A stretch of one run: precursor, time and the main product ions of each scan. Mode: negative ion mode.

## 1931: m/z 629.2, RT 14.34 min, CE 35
514.1,100.0
513.0,47.9
515.1,23.3
610.9,22.2
583.0,13.2
509.0,10.3
612.0,8.0
495.1,7.7
393.1,5.6
409.2,5.0
584.0,4.9
286.7,4.6
609.0,4.4
496.0,3.9

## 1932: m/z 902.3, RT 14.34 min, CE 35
306.1,100.0
741.2,87.3
307.1,11.1
854.1,8.6
855.1,7.6
856.7,6.1
272.1,5.9
773.2,5.8
882.0,5.8
772.6,5.3
833.8,3.8
756.9,3.6
287.9,3.6
766.6,3.4

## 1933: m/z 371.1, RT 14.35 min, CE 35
209.0,100.0
286.8,15.6
210.2,15.1
149.0,10.5
326.9,3.7
327.9,3.4
326.0,2.9
250.9,2.7
323.9,2.0

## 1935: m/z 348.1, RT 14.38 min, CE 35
304.0,100.0
207.0,97.1
290.8,26.5
305.0,6.4
303.1,3.6
279.0,3.6
208.1,3.5

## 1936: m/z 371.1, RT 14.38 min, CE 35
209.0,100.0
286.8,14.0
210.1,12.8
149.1,8.8
325.9,3.2
326.9,2.5
324.0,2.3

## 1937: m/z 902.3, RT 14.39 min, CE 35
741.2,100.0
306.0,94.2
772.9,6.2
307.0,6.0
856.7,5.2
882.3,5.0
833.2,4.8
834.3,4.6
853.8,4.2
288.1,3.9
681.4,3.8
767.4,3.6
272.2,3.2
835.1,3.2

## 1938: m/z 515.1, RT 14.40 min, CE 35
352.9,100.0
191.1,56.8
468.9,15.5
354.0,10.4
323.0,10.1
447.0,10.0
467.9,6.6
470.0,6.4
458.8,4.7
192.1,4.7
456.9,4.6
471.2,4.0
496.1,3.8
483.1,3.6

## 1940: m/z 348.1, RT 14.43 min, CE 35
304.0,100.0
207.0,95.7
291.0,24.9
305.1,5.9
208.1,4.3
278.9,3.4

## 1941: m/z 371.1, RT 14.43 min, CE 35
209.0,100.0
286.8,11.8
210.1,10.8
149.0,8.9
326.8,3.2
251.1,2.2

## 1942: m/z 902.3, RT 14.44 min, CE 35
306.1,100.0
741.3,78.2
306.9,13.8
772.9,11.9
833.2,8.8
740.6,8.5
832.2,7.5
856.3,6.6
883.7,4.9
288.0,4.2
882.5,3.6
865.6,3.6
677.4,3.5
272.0,3.2

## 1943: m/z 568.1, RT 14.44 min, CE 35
347.8,100.0
520.7,19.7
521.7,17.6
207.1,17.5
304.0,12.2
522.9,9.9
218.9,6.7
484.0,6.2
501.0,5.1
524.5,4.5
445.2,4.2
510.8,3.9
551.3,3.9
348.5,3.8

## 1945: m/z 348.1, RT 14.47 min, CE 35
304.0,100.0
207.0,99.8
290.9,25.2
305.1,7.7
208.0,4.2
278.9,3.7
303.1,2.7

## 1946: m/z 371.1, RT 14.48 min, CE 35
209.0,100.0
286.9,13.3
149.0,13.0
210.1,11.3
326.8,2.5
324.9,2.4
325.9,2.3

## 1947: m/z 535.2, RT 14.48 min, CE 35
415.0,100.0
325.0,62.1
295.0,56.8
355.0,31.0
516.9,28.5
416.1,19.9
397.0,19.7
445.0,16.1
427.0,14.5
326.2,9.7
489.0,9.5
296.0,7.4
466.8,6.7
518.0,6.4

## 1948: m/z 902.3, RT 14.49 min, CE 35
741.2,100.0
306.0,72.9
307.1,10.9
854.8,9.4
853.8,5.8
834.2,4.7
885.1,4.6
833.2,4.5
773.9,4.4
680.9,3.5
772.8,3.4
856.2,3.1
670.2,2.7
884.2,2.7

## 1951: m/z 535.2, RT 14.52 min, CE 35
415.0,100.0
295.1,54.5
325.0,50.4
355.0,21.4
517.1,20.4
427.2,15.9
397.2,15.6
445.0,14.7
416.1,10.8
325.9,8.8
296.1,6.2
488.9,6.0
518.1,5.1
356.1,4.2

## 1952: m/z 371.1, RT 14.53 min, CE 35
209.1,100.0
286.9,13.5
210.1,9.1
149.0,7.2
326.9,3.5
325.1,2.1
352.9,2.1

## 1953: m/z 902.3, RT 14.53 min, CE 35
741.2,100.0
306.1,78.3
873.4,8.2
855.2,7.2
833.4,7.2
773.0,5.5
683.2,5.5
854.3,5.5
468.2,3.8
307.3,3.8
841.2,3.7
834.4,3.5
857.1,2.8
856.4,2.8

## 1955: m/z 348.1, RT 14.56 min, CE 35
206.9,100.0
304.0,95.2
290.8,24.8
305.0,5.1
208.1,3.3
278.9,2.8

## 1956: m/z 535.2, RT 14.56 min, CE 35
415.0,100.0
295.0,62.8
325.0,57.4
517.0,25.5
397.0,19.9
355.0,19.9
427.0,18.2
416.0,16.3
445.2,13.4
489.0,12.1
487.9,8.3
326.2,8.0
296.1,7.9
451.2,5.7

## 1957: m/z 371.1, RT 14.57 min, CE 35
209.0,100.0
286.9,12.8
210.1,11.1
148.9,9.8
325.1,2.4
251.1,2.3
326.9,2.3

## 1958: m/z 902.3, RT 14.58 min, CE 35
741.0,100.0
306.0,61.5
873.5,12.8
307.0,8.7
833.3,6.2
854.8,6.0
853.9,5.8
885.1,4.7
856.2,4.3
818.0,3.9
773.9,3.9
287.6,3.9
756.3,3.9
857.1,3.8

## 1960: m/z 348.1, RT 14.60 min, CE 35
207.0,100.0
304.0,98.7
290.8,22.3
305.0,9.2
208.0,5.8
303.1,3.7
278.7,3.5
280.8,2.1

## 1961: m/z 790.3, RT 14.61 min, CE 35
589.0,100.0
649.0,69.4
590.0,25.4
571.0,22.3
743.0,20.5
307.1,20.0
650.0,13.4
572.1,13.3
487.1,8.3
427.0,5.8
742.2,5.6
325.2,5.4
744.3,5.0
289.2,4.7

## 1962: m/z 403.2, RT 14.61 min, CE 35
179.0,100.0
161.0,50.8
385.1,22.8
149.1,13.1
180.2,11.7
356.8,8.1
242.1,7.4
335.0,6.1
162.1,6.1
386.1,5.8
241.0,5.8
360.0,5.3
222.9,5.2
359.2,4.9

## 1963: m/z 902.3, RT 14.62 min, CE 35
741.1,100.0
306.0,80.3
839.3,10.0
772.9,9.6
873.3,9.2
774.2,7.6
307.1,7.0
884.0,6.2
833.5,5.6
855.7,5.0
854.9,4.9
272.2,4.9
595.1,4.7
744.4,4.5

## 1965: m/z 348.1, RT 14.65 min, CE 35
304.0,100.0
207.0,96.4
290.9,30.0
305.1,6.7
208.1,4.2
279.0,3.5
302.9,2.2

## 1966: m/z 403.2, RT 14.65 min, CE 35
179.1,100.0
161.1,70.5
385.1,27.6
149.1,12.6
180.1,10.6
162.0,6.7
241.1,5.5
386.1,5.3
357.0,4.7
242.1,4.4
222.8,4.3
143.1,4.0
220.9,3.1
359.0,3.0

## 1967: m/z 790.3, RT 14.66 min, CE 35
589.0,100.0
649.0,80.6
590.1,25.1
571.1,20.5
307.0,17.3
487.0,16.2
650.2,12.6
427.1,12.4
229.0,8.8
744.1,8.1
743.0,7.7
628.1,5.1
742.3,5.0
289.1,5.0

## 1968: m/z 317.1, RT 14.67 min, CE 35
113.0,100.0
155.0,97.8
179.0,85.0
220.9,57.7
202.9,54.4
110.9,50.7
137.0,34.0
160.8,30.2
197.0,28.8
239.0,28.4
298.6,23.7
258.7,22.6
256.9,20.4
101.0,20.3

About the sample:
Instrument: Thermo Scientific LTQ FT
